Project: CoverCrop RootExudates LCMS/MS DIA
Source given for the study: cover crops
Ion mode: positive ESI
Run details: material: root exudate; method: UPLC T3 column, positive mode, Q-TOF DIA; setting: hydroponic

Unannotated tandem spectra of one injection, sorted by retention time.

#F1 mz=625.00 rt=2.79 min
m/z 99.0082 [145], 108.0446 [150], 121.0272 [105], 138.0558 [108], 204.9815 [262], 215.0527 [211], 240.1605 [165], 258.1699 [166], 261.1316 [1000], 262.1346 [111], 273.0946 [966], 275.1100 [347], 289.0606 [140], 295.0772 [163]

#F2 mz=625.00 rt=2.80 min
m/z 84.9599 [171], 99.0083 [281], 108.0449 [173], 121.0276 [110], 204.9817 [196], 215.0534 [163], 240.1607 [144], 258.1708 [147], 261.1320 [929], 262.1353 [110], 273.0950 [1000], 275.1109 [404], 289.0612 [127], 295.0774 [121]

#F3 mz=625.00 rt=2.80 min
m/z 99.0082 [167], 108.0453 [136], 204.9816 [183], 213.0073 [110], 215.0530 [172], 240.1597 [134], 258.1705 [129], 261.1316 [968], 262.1350 [114], 273.0948 [1000], 274.0976 [106], 275.1102 [501], 289.0604 [162], 295.0770 [155]

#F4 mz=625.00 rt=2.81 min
m/z 99.0078 [166], 108.0446 [119], 204.9815 [157], 213.0070 [101], 215.0525 [136], 240.1599 [126], 258.1705 [132], 261.1315 [955], 262.1357 [112], 273.0945 [1000], 274.0981 [110], 275.1106 [539], 289.0605 [147], 295.0768 [151]

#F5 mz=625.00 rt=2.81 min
m/z 99.0081 [149], 108.0458 [128], 204.9818 [161], 213.0079 [95], 215.0527 [126], 240.1595 [116], 258.1709 [123], 261.1317 [1000], 262.1348 [125], 273.0950 [909], 274.0973 [103], 275.1105 [447], 289.0605 [135], 295.0773 [144]

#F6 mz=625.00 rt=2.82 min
m/z 99.0081 [108], 108.0453 [109], 160.1122 [93], 204.9814 [161], 215.0536 [118], 240.1604 [106], 258.1713 [112], 261.1318 [1000], 262.1354 [114], 273.0950 [756], 274.0982 [84], 275.1106 [273], 289.0608 [103], 295.0777 [112]

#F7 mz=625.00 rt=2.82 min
m/z 99.0084 [72], 108.0448 [89], 145.0890 [67], 160.1125 [88], 204.9814 [164], 215.0529 [104], 240.1600 [97], 258.1708 [95], 261.1315 [1000], 262.1348 [114], 273.0947 [580], 275.1099 [148], 289.0605 [76], 295.0771 [84]

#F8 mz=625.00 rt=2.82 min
m/z 108.0449 [68], 145.0887 [59], 160.1125 [74], 204.9812 [146], 215.0531 [91], 240.1599 [68], 258.1704 [70], 261.1312 [1000], 262.1344 [114], 273.0945 [399], 275.1096 [61], 279.0938 [55], 289.0603 [49], 295.0771 [59]

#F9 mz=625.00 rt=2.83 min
m/z 108.0449 [46], 121.0280 [40], 145.0893 [45], 160.1120 [61], 204.9813 [128], 215.0529 [68], 240.1600 [46], 258.1701 [43], 261.1315 [1000], 262.1354 [119], 273.0949 [263], 277.0964 [41], 279.0941 [41], 295.0772 [37]

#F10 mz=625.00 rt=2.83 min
m/z 108.0448 [35], 121.0287 [31], 145.0883 [36], 160.1125 [51], 160.9916 [31], 204.9815 [103], 215.0535 [65], 240.1606 [34], 261.1318 [1000], 261.2956 [37], 262.1354 [119], 273.0950 [194], 277.0975 [46], 279.0936 [34]

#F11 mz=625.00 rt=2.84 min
m/z 108.0457 [29], 121.0285 [29], 145.0890 [41], 160.1121 [52], 201.0472 [28], 204.9813 [99], 215.0532 [82], 261.1317 [1000], 261.2952 [37], 262.1351 [120], 273.0951 [202], 277.0974 [40], 279.0942 [35], 289.0602 [29]

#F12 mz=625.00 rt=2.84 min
m/z 99.0081 [35], 121.0281 [36], 145.0887 [54], 160.1123 [70], 204.9814 [111], 215.0531 [112], 261.1315 [1000], 261.2952 [36], 262.1352 [121], 273.0948 [272], 277.0966 [40], 279.0947 [33], 289.0608 [39], 295.0765 [39]

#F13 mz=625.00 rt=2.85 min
m/z 99.0078 [59], 121.0279 [51], 145.0888 [91], 160.1124 [124], 196.0892 [53], 204.9815 [171], 215.0532 [187], 261.1316 [1000], 262.1358 [116], 273.0952 [423], 274.0983 [48], 279.0944 [55], 289.0605 [62], 295.0775 [68]

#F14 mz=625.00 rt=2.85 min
m/z 121.0283 [95], 145.0886 [170], 160.1120 [225], 160.9913 [85], 193.9664 [87], 196.0892 [88], 204.9812 [303], 215.0527 [318], 261.1315 [1000], 262.1352 [119], 273.0947 [728], 279.0935 [87], 289.0602 [95], 295.0764 [119]

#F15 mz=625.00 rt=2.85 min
m/z 120.0573 [136], 121.0280 [152], 145.0889 [234], 160.1121 [303], 160.9910 [133], 193.9666 [142], 201.0475 [139], 204.9813 [504], 215.0525 [410], 246.9617 [143], 261.1315 [735], 273.0944 [1000], 279.0939 [138], 295.0774 [160]

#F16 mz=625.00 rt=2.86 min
m/z 120.0567 [213], 121.0277 [186], 145.0890 [204], 160.1123 [300], 160.9910 [177], 193.9669 [183], 201.0467 [162], 204.9815 [681], 215.0538 [370], 246.9621 [272], 261.1319 [403], 273.0952 [1000], 279.0944 [183], 371.0073 [167]

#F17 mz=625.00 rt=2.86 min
m/z 108.0455 [194], 120.0570 [335], 121.0281 [188], 160.1120 [253], 160.9911 [196], 193.9662 [223], 201.0468 [203], 204.9813 [854], 215.0531 [272], 246.9619 [415], 261.1311 [217], 273.0951 [1000], 279.0948 [217], 371.0084 [217]

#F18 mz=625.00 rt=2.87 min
m/z 108.0451 [178], 120.0572 [411], 121.0282 [233], 160.1125 [212], 160.9917 [246], 193.9663 [259], 201.0469 [233], 204.9812 [998], 215.0523 [237], 246.9623 [512], 273.0953 [1000], 279.0944 [255], 281.1478 [185], 371.0083 [255]

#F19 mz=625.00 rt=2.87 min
m/z 120.0569 [350], 121.0284 [213], 138.0559 [188], 160.1118 [169], 160.9915 [267], 193.9666 [265], 201.0463 [189], 204.9810 [1000], 215.0524 [169], 246.9622 [463], 273.0944 [913], 279.0930 [219], 281.1467 [203], 371.0074 [273]

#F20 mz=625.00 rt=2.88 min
m/z 120.0570 [240], 121.0286 [220], 138.0555 [173], 160.9913 [226], 193.9663 [257], 201.0469 [174], 204.9814 [1000], 215.0527 [146], 246.9621 [282], 273.0951 [812], 279.0938 [180], 281.1481 [231], 352.9977 [153], 371.0083 [253]

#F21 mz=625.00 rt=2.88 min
m/z 121.0285 [195], 138.0553 [166], 160.9909 [244], 193.9664 [282], 201.0467 [145], 204.9811 [1000], 209.0041 [132], 246.9622 [152], 273.0949 [667], 279.0940 [156], 281.1472 [223], 293.0299 [128], 352.9970 [173], 371.0080 [294]

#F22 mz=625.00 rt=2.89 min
m/z 121.0284 [172], 138.0556 [132], 160.9915 [229], 193.9666 [262], 201.0470 [112], 204.9813 [1000], 209.0029 [133], 237.9571 [126], 273.0946 [527], 279.0936 [131], 281.1471 [218], 293.0304 [137], 352.9970 [173], 371.0077 [292]

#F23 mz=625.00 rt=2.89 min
m/z 121.0286 [202], 160.9915 [235], 193.9663 [301], 201.0463 [100], 204.9811 [1000], 209.0029 [130], 237.9565 [128], 273.0952 [459], 279.0940 [114], 281.1474 [195], 293.0307 [138], 352.9973 [191], 357.0194 [95], 371.0078 [329]

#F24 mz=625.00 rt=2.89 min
m/z 121.0285 [177], 160.9912 [210], 193.9664 [262], 204.9811 [1000], 209.0029 [123], 237.9557 [125], 273.0950 [394], 279.0941 [78], 281.1475 [129], 293.0301 [133], 337.0207 [83], 352.9972 [173], 357.0185 [95], 371.0077 [286]

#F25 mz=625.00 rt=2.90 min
m/z 121.0280 [174], 160.9910 [209], 193.9663 [267], 204.9812 [1000], 205.9848 [82], 209.0028 [127], 237.9566 [136], 273.0951 [421], 279.0945 [85], 281.1475 [88], 293.0304 [149], 352.9972 [184], 357.0196 [101], 371.0076 [311]

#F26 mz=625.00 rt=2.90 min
m/z 121.0281 [174], 160.9911 [212], 193.9662 [266], 201.0467 [81], 204.9813 [1000], 205.9841 [76], 209.0036 [122], 237.9562 [136], 273.0949 [520], 279.0937 [89], 293.0302 [137], 352.9972 [182], 357.0189 [100], 371.0077 [333]

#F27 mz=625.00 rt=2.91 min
m/z 121.0284 [182], 160.9912 [207], 193.9664 [280], 201.0461 [90], 204.9814 [1000], 209.0033 [124], 237.9567 [137], 273.0950 [676], 279.0948 [88], 293.0299 [133], 295.0782 [88], 352.9977 [176], 357.0197 [99], 371.0082 [317]

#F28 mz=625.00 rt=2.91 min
m/z 121.0279 [199], 160.9913 [234], 193.9666 [273], 201.0471 [122], 204.9815 [1000], 209.0035 [127], 237.9569 [121], 273.0947 [926], 274.0984 [108], 279.0944 [124], 293.0302 [134], 295.0773 [121], 352.9973 [178], 371.0083 [309]

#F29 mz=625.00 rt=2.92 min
m/z 121.0278 [158], 149.0243 [101], 160.9911 [162], 193.9665 [183], 201.0469 [115], 204.9812 [687], 215.0526 [121], 273.0948 [1000], 274.0990 [110], 279.0937 [121], 289.0605 [98], 295.0774 [136], 352.9977 [111], 371.0079 [190]

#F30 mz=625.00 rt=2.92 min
m/z 96.0451 [139], 99.0082 [102], 121.0276 [140], 160.9914 [103], 193.9665 [98], 201.0475 [114], 204.9810 [428], 215.0531 [138], 273.0945 [1000], 274.0986 [113], 279.0938 [126], 289.0600 [99], 295.0770 [151], 371.0073 [107]

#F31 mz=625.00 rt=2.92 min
m/z 84.9600 [118], 96.0447 [161], 99.0083 [98], 138.0556 [101], 158.0971 [94], 178.1240 [102], 201.0466 [131], 204.9819 [240], 215.0532 [153], 273.0951 [1000], 274.0984 [103], 279.0939 [146], 295.0775 [141], 393.2473 [100]

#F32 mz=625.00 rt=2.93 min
m/z 84.9600 [151], 96.0447 [210], 112.1123 [115], 121.0886 [102], 138.0553 [130], 158.0963 [127], 178.1228 [132], 201.0472 [177], 204.9815 [111], 215.0530 [183], 273.0946 [1000], 279.0937 [194], 295.0779 [133], 393.2481 [127]

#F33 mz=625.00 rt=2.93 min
m/z 84.9603 [212], 96.0444 [196], 112.1124 [141], 138.0555 [154], 152.0710 [157], 155.1547 [133], 158.0967 [188], 178.1236 [168], 201.0477 [212], 215.0531 [242], 273.0948 [1000], 279.0939 [232], 295.0782 [137], 393.2472 [155]

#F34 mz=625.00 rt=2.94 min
m/z 84.9601 [281], 91.0545 [158], 96.0450 [183], 112.1123 [164], 138.0555 [202], 152.0697 [206], 158.0964 [234], 178.1235 [159], 201.0478 [213], 215.0542 [332], 273.0951 [1000], 279.0935 [259], 303.1425 [160], 393.2481 [191]

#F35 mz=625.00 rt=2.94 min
m/z 84.9601 [336], 112.1128 [185], 121.0896 [212], 138.0552 [264], 147.0464 [188], 152.0707 [202], 158.0961 [253], 201.0468 [299], 215.0526 [322], 273.0954 [1000], 279.0947 [287], 281.1466 [190], 303.1425 [197], 393.2469 [219]

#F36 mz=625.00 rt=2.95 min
m/z 84.9599 [407], 112.1130 [244], 121.0887 [248], 138.0559 [314], 147.0470 [315], 152.0710 [239], 158.0967 [250], 201.0473 [300], 215.0530 [332], 273.0950 [1000], 279.0936 [366], 281.1470 [248], 303.1432 [265], 393.2469 [244]

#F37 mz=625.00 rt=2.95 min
m/z 84.9600 [528], 91.0548 [235], 112.1127 [267], 121.0889 [303], 138.0563 [388], 147.0467 [427], 152.0707 [258], 201.0467 [353], 215.0528 [333], 273.0948 [1000], 279.0944 [457], 281.1472 [308], 303.1419 [296], 393.2477 [288]

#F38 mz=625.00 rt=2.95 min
m/z 84.9601 [549], 112.1125 [282], 121.0667 [257], 121.0884 [290], 138.0555 [401], 147.0448 [318], 152.0700 [242], 201.0473 [336], 215.0534 [344], 273.0950 [1000], 279.0943 [395], 281.1466 [381], 303.1433 [296], 393.2478 [271]

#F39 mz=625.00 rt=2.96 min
m/z 84.9600 [544], 91.0544 [230], 112.1123 [290], 121.0653 [250], 121.0885 [344], 138.0549 [422], 147.0504 [639], 201.0470 [391], 215.0524 [300], 273.0948 [1000], 279.0930 [381], 281.1467 [344], 303.1414 [291], 393.2469 [347]

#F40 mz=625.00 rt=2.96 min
m/z 77.0391 [242], 84.9603 [554], 91.0548 [266], 112.1128 [353], 121.0888 [376], 138.0551 [425], 147.0507 [799], 201.0471 [426], 215.0530 [400], 273.0956 [1000], 279.0939 [447], 281.1467 [355], 303.1422 [311], 393.2476 [279]

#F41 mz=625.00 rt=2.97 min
m/z 84.9600 [541], 91.0543 [292], 112.1125 [392], 121.0889 [422], 138.0554 [558], 147.0441 [320], 147.0546 [623], 201.0466 [446], 215.0530 [372], 273.0950 [1000], 279.0936 [534], 281.1472 [493], 303.1421 [289], 393.2465 [312]

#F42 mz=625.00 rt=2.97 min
m/z 84.9599 [761], 112.1129 [519], 121.0902 [685], 138.0552 [943], 147.0450 [608], 147.0547 [956], 201.0480 [561], 215.0526 [410], 273.0952 [1000], 279.0944 [631], 281.1472 [832], 319.1367 [415], 366.2003 [417], 393.2478 [493]

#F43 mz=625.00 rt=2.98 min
m/z 84.9601 [459], 112.1127 [335], 121.0885 [509], 122.0965 [304], 138.0554 [752], 147.0509 [1000], 160.1116 [317], 167.0850 [276], 201.0472 [417], 273.0947 [464], 279.0939 [471], 281.1476 [907], 319.1366 [323], 393.2474 [285]

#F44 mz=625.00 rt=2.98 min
m/z 84.9601 [466], 112.1123 [298], 121.0887 [425], 138.0553 [795], 147.0511 [849], 160.1123 [276], 167.0849 [242], 201.0466 [348], 273.0950 [286], 279.0935 [399], 281.1474 [1000], 319.1364 [290], 345.1525 [245], 393.2463 [268]

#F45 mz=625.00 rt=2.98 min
m/z 84.9599 [430], 91.0545 [278], 112.1125 [300], 114.0922 [307], 121.0889 [419], 138.0554 [843], 147.0498 [901], 160.1122 [323], 201.0471 [379], 279.0940 [396], 281.1471 [1000], 319.1358 [332], 345.1519 [309], 393.2472 [269]

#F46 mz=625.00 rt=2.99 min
m/z 84.9601 [461], 112.1124 [304], 121.0888 [515], 122.0959 [304], 138.0555 [784], 147.0497 [1000], 160.1120 [285], 188.1441 [325], 201.0467 [462], 279.0943 [497], 281.1476 [900], 319.1369 [391], 345.1521 [327], 393.2462 [299]

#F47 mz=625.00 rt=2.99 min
m/z 84.9600 [647], 112.1125 [521], 121.0886 [800], 138.0553 [987], 147.0447 [1000], 147.0548 [974], 160.1117 [554], 188.1442 [619], 201.0472 [608], 249.1585 [712], 279.0945 [651], 281.1475 [954], 319.1375 [646], 345.1519 [463]

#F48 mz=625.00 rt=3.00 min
m/z 84.9600 [249], 100.1123 [238], 105.0347 [221], 121.0889 [313], 138.0555 [279], 147.0480 [1000], 160.1118 [207], 188.1441 [284], 201.0469 [194], 249.1579 [533], 279.0941 [252], 281.1478 [231], 319.1369 [283], 393.2480 [190]

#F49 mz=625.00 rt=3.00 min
m/z 55.0548 [249], 77.0390 [315], 83.0860 [178], 84.9601 [489], 91.0545 [228], 100.1124 [462], 105.0337 [166], 112.1119 [167], 121.0890 [246], 138.0563 [178], 147.0488 [1000], 188.1442 [217], 249.1582 [700], 319.1392 [213]

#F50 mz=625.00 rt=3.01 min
m/z 84.9604 [153], 91.0543 [118], 100.1125 [372], 121.0894 [204], 147.0486 [957], 159.1043 [126], 160.1119 [135], 188.1440 [218], 201.0477 [120], 249.1578 [1000], 250.1612 [131], 279.0940 [140], 319.1367 [203], 393.2469 [128]

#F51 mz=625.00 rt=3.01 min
m/z 84.9599 [90], 100.1124 [353], 121.0885 [109], 130.0297 [78], 147.0485 [572], 159.1048 [85], 160.1112 [82], 188.1437 [160], 201.0457 [83], 249.1579 [1000], 250.1595 [143], 279.0938 [92], 319.1366 [131], 393.2466 [78]

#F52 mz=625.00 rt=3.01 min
m/z 84.9601 [65], 100.1124 [328], 121.0889 [74], 147.0494 [323], 160.1118 [60], 188.1438 [126], 201.0466 [58], 209.1658 [58], 249.1578 [1000], 250.1606 [144], 279.0939 [63], 305.1577 [64], 319.1368 [106], 393.2468 [70]

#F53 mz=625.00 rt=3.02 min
m/z 84.9604 [47], 100.1125 [327], 121.0891 [50], 147.0499 [159], 159.1036 [46], 160.1114 [45], 188.1435 [92], 209.1654 [59], 227.1763 [47], 249.1578 [1000], 250.1602 [135], 279.0937 [47], 305.1573 [55], 319.1367 [85]

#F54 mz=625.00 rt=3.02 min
m/z 84.9603 [42], 100.1123 [311], 138.0552 [41], 147.0505 [77], 159.1042 [34], 188.1434 [70], 209.1651 [55], 227.1761 [44], 249.1577 [1000], 250.1603 [141], 279.0934 [34], 305.1583 [63], 319.1364 [75], 393.2473 [38]

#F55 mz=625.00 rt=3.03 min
m/z 84.9601 [35], 100.1124 [323], 121.0898 [33], 138.0552 [50], 159.1042 [35], 188.1438 [65], 209.1653 [53], 227.1756 [41], 249.1578 [1000], 250.1607 [141], 279.0945 [37], 305.1574 [73], 319.1370 [72], 393.2459 [34]

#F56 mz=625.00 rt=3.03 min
m/z 77.0391 [39], 100.1125 [324], 106.0656 [46], 138.0550 [49], 159.1043 [35], 188.1436 [67], 209.1655 [55], 227.1755 [37], 249.1577 [1000], 250.1608 [137], 279.0939 [37], 305.1577 [89], 319.1364 [70], 393.2473 [35]

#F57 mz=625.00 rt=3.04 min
m/z 77.0387 [48], 100.1124 [324], 106.0652 [68], 138.0551 [47], 159.1051 [43], 188.1437 [82], 209.1649 [56], 227.1755 [38], 234.1496 [40], 249.1578 [1000], 250.1610 [143], 305.1575 [116], 319.1364 [81], 393.2470 [42]

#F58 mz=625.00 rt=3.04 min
m/z 77.0388 [65], 79.0545 [41], 100.1125 [325], 106.0655 [96], 159.1038 [51], 160.1117 [41], 188.1435 [99], 209.1656 [55], 227.1760 [40], 249.1577 [1000], 250.1606 [138], 305.1574 [138], 319.1368 [87], 393.2469 [46]

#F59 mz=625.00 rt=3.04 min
m/z 77.0389 [94], 79.0543 [54], 100.1123 [344], 106.0656 [134], 124.0766 [54], 159.1044 [54], 160.1117 [45], 188.1436 [108], 209.1647 [55], 249.1577 [1000], 250.1607 [142], 305.1573 [175], 319.1361 [97], 393.2472 [44]

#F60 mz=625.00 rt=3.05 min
m/z 77.0389 [107], 79.0545 [70], 100.1124 [340], 106.0657 [170], 124.0763 [59], 159.1044 [45], 160.1122 [43], 188.1436 [99], 209.1653 [56], 249.1579 [1000], 250.1611 [149], 305.1577 [222], 319.1371 [105], 393.2470 [46]

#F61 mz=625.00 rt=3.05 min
m/z 77.0390 [111], 79.0547 [73], 100.1123 [334], 106.0655 [174], 124.0763 [66], 160.1113 [34], 188.1437 [66], 209.1652 [57], 227.1762 [38], 249.1579 [1000], 250.1608 [141], 305.1578 [235], 319.1368 [87], 393.2471 [38]

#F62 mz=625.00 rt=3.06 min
m/z 77.0390 [110], 79.0545 [68], 100.1123 [348], 106.0654 [161], 124.0762 [62], 188.1438 [42], 209.1653 [55], 227.1758 [37], 249.1577 [1000], 250.1606 [146], 305.1576 [248], 306.1620 [30], 319.1366 [67], 393.2471 [32]

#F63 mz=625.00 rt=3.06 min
m/z 77.0389 [90], 79.0544 [54], 100.1123 [364], 106.0655 [141], 124.0759 [55], 209.1653 [60], 227.1754 [38], 233.1850 [26], 249.1576 [1000], 250.1606 [140], 305.1571 [242], 306.1615 [32], 319.1364 [52], 393.2461 [26]

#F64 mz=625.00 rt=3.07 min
m/z 77.0389 [83], 79.0546 [50], 100.1124 [382], 106.0655 [121], 124.0758 [48], 209.1652 [63], 227.1762 [40], 233.1836 [26], 249.1578 [1000], 250.1609 [144], 305.1575 [253], 306.1613 [31], 319.1370 [42], 393.2479 [23]

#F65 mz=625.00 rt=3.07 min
m/z 77.0391 [79], 79.0543 [50], 100.1124 [377], 106.0654 [122], 124.0761 [47], 209.1655 [63], 227.1762 [41], 233.1840 [28], 249.1577 [1000], 250.1605 [139], 305.1574 [275], 306.1615 [34], 319.1367 [41], 393.2471 [24]

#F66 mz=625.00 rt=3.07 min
m/z 77.0389 [91], 79.0547 [59], 83.0860 [28], 100.1124 [369], 106.0655 [140], 124.0760 [53], 209.1652 [64], 227.1765 [40], 249.1577 [1000], 250.1609 [144], 305.1573 [339], 306.1613 [42], 319.1367 [42], 393.2473 [27]

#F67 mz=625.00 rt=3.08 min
m/z 77.0387 [131], 79.0545 [82], 100.1123 [353], 106.0653 [195], 112.1125 [34], 124.0762 [81], 209.1656 [62], 227.1760 [36], 249.1577 [1000], 250.1608 [129], 305.1573 [490], 306.1612 [57], 319.1367 [61], 393.2471 [40]

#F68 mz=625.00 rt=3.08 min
m/z 77.0388 [247], 79.0546 [151], 100.1123 [360], 106.0653 [357], 112.1124 [46], 124.0759 [141], 130.0512 [51], 209.1652 [59], 249.1577 [1000], 250.1608 [135], 305.1572 [760], 306.1613 [98], 319.1360 [95], 393.2471 [70]

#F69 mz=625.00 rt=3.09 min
m/z 77.0391 [367], 79.0548 [229], 100.1125 [273], 106.0655 [554], 112.1123 [56], 124.0760 [225], 130.0504 [61], 249.1578 [658], 250.1601 [83], 279.0935 [57], 305.1573 [1000], 306.1620 [130], 319.1361 [130], 393.2472 [93]

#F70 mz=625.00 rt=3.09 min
m/z 77.0388 [401], 79.0544 [263], 100.1126 [150], 106.0654 [625], 112.1121 [57], 124.0759 [231], 130.0511 [67], 249.1576 [303], 279.0935 [59], 305.1571 [1000], 306.1614 [130], 317.1201 [61], 319.1364 [142], 393.2461 [91]

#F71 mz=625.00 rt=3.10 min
m/z 77.0389 [396], 79.0545 [246], 100.1124 [74], 106.0655 [617], 107.0694 [50], 112.1124 [52], 124.0762 [231], 249.1575 [120], 279.0936 [56], 305.1574 [1000], 306.1619 [141], 317.1209 [65], 319.1366 [146], 393.2472 [97]

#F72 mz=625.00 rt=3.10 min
m/z 77.0389 [333], 79.0545 [211], 106.0655 [532], 112.1123 [50], 124.0760 [193], 201.0471 [46], 249.1576 [48], 279.0935 [51], 299.1479 [48], 305.1576 [1000], 306.1613 [129], 317.1205 [51], 319.1370 [151], 393.2469 [91]

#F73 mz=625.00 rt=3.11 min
m/z 77.0389 [239], 79.0547 [148], 84.9600 [43], 106.0655 [369], 112.1123 [56], 124.0760 [137], 201.0470 [45], 261.1316 [41], 279.0935 [53], 299.1464 [44], 305.1575 [1000], 306.1618 [125], 319.1370 [138], 393.2470 [93]

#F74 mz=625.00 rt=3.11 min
m/z 77.0388 [151], 79.0547 [93], 84.9601 [42], 106.0656 [227], 112.1126 [60], 124.0763 [85], 188.1439 [44], 201.0471 [41], 261.1313 [42], 279.0941 [49], 305.1577 [1000], 306.1621 [125], 319.1371 [148], 393.2478 [101]

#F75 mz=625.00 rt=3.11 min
m/z 77.0388 [87], 79.0544 [55], 106.0657 [118], 112.1121 [54], 121.0886 [40], 124.0765 [44], 188.1443 [46], 201.0475 [40], 279.0930 [49], 305.1573 [1000], 306.1611 [123], 319.1365 [169], 333.1152 [42], 393.2467 [99]

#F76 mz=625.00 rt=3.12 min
m/z 77.0385 [52], 84.9605 [40], 106.0658 [61], 112.1125 [50], 121.0893 [39], 122.0964 [38], 188.1438 [54], 201.0468 [36], 261.1314 [58], 279.0935 [44], 305.1577 [1000], 306.1617 [128], 319.1371 [199], 393.2468 [112]

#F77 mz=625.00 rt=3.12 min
m/z 77.0388 [39], 84.9600 [35], 112.1124 [42], 121.0894 [47], 122.0964 [36], 188.1439 [50], 201.0470 [39], 261.1307 [76], 279.0948 [45], 305.1574 [1000], 306.1617 [135], 319.1368 [284], 320.1407 [36], 393.2469 [113]

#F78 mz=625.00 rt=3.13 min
m/z 84.9599 [35], 112.1125 [38], 121.0888 [41], 122.0962 [46], 123.0806 [32], 160.1118 [40], 188.1436 [52], 261.1307 [91], 279.0935 [39], 305.1572 [1000], 306.1615 [125], 319.1365 [339], 320.1395 [40], 393.2466 [121]

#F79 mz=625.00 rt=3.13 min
m/z 84.9601 [35], 112.1125 [31], 121.0892 [42], 122.0965 [40], 123.0813 [31], 160.1119 [35], 188.1438 [48], 261.1312 [79], 279.0929 [34], 305.1573 [1000], 306.1619 [135], 319.1366 [297], 320.1403 [34], 393.2471 [136]

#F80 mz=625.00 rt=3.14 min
m/z 84.9600 [25], 121.0895 [35], 122.0964 [35], 160.1120 [27], 188.1440 [39], 261.1307 [44], 279.0930 [25], 305.1575 [1000], 305.3346 [32], 306.1617 [137], 319.1368 [173], 321.1278 [25], 393.2477 [138], 394.2502 [26]

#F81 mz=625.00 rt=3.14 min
m/z 84.9600 [19], 121.0897 [24], 122.0962 [25], 160.1121 [21], 188.1434 [30], 261.1316 [20], 279.0940 [20], 305.1578 [1000], 305.3346 [38], 306.1617 [140], 319.1369 [76], 321.1270 [22], 393.2476 [136], 394.2508 [25]

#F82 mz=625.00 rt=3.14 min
m/z 121.0895 [22], 122.0965 [20], 159.1049 [18], 160.1118 [21], 188.1438 [32], 279.0942 [19], 305.1579 [1000], 305.3345 [41], 306.1614 [147], 307.1642 [20], 319.1371 [34], 321.1259 [24], 393.2473 [137], 394.2499 [25]

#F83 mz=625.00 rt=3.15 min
m/z 84.9602 [19], 121.0891 [26], 122.0965 [20], 159.1044 [23], 160.1116 [23], 188.1436 [41], 279.0935 [19], 305.1578 [1000], 305.3345 [40], 306.1615 [142], 307.1641 [21], 321.1255 [22], 393.2477 [142], 394.2511 [26]

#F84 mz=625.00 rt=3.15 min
m/z 84.9600 [23], 121.0890 [33], 122.0969 [30], 159.1048 [29], 160.1116 [27], 188.1439 [55], 201.0463 [23], 279.0937 [28], 305.1578 [1000], 305.3348 [35], 306.1615 [133], 321.1246 [23], 393.2475 [164], 394.2503 [31]

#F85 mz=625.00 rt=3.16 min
m/z 84.9603 [39], 112.1124 [39], 121.0887 [56], 122.0963 [52], 159.1049 [42], 160.1116 [36], 188.1440 [75], 201.0473 [36], 279.0941 [42], 305.1577 [1000], 305.3346 [30], 306.1618 [128], 393.2476 [264], 394.2508 [51]

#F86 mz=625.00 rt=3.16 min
m/z 84.9599 [73], 91.0546 [57], 112.1125 [75], 121.0891 [112], 122.0965 [112], 160.1116 [58], 188.1438 [105], 201.0468 [63], 206.1548 [63], 279.0942 [67], 305.1577 [1000], 306.1625 [139], 393.2477 [604], 394.2501 [117]

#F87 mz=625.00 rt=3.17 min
m/z 84.9600 [92], 91.0547 [73], 112.1122 [105], 121.0886 [140], 122.0962 [139], 188.1438 [83], 201.0473 [83], 206.1539 [85], 279.0930 [93], 284.1282 [104], 305.1572 [553], 306.1615 [77], 393.2472 [1000], 394.2495 [200]

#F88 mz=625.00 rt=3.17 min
m/z 84.9602 [91], 91.0543 [65], 112.1125 [100], 121.0890 [124], 122.0962 [119], 123.0807 [56], 164.1070 [59], 201.0465 [79], 206.1543 [59], 279.0940 [105], 284.1293 [105], 305.1577 [218], 393.2474 [1000], 394.2497 [195]

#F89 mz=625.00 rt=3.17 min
m/z 84.9604 [112], 91.0541 [84], 112.1123 [110], 120.0815 [64], 121.0894 [118], 122.0965 [113], 123.0809 [61], 164.1073 [64], 201.0466 [96], 279.0941 [99], 284.1289 [118], 305.1570 [93], 393.2478 [1000], 394.2505 [188]

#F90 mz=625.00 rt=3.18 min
m/z 84.9601 [146], 91.0546 [115], 112.1124 [152], 120.0808 [81], 121.0883 [134], 122.0966 [137], 123.0815 [97], 162.1286 [85], 201.0472 [122], 279.0936 [154], 284.1283 [120], 299.1471 [80], 393.2477 [1000], 394.2504 [204]

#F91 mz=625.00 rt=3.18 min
m/z 84.9596 [218], 91.0544 [158], 112.1119 [240], 121.0889 [178], 122.0967 [203], 123.0804 [143], 162.1279 [137], 164.1075 [156], 201.0474 [199], 279.0934 [222], 299.1462 [134], 393.2472 [1000], 394.2511 [168], 425.1439 [147]
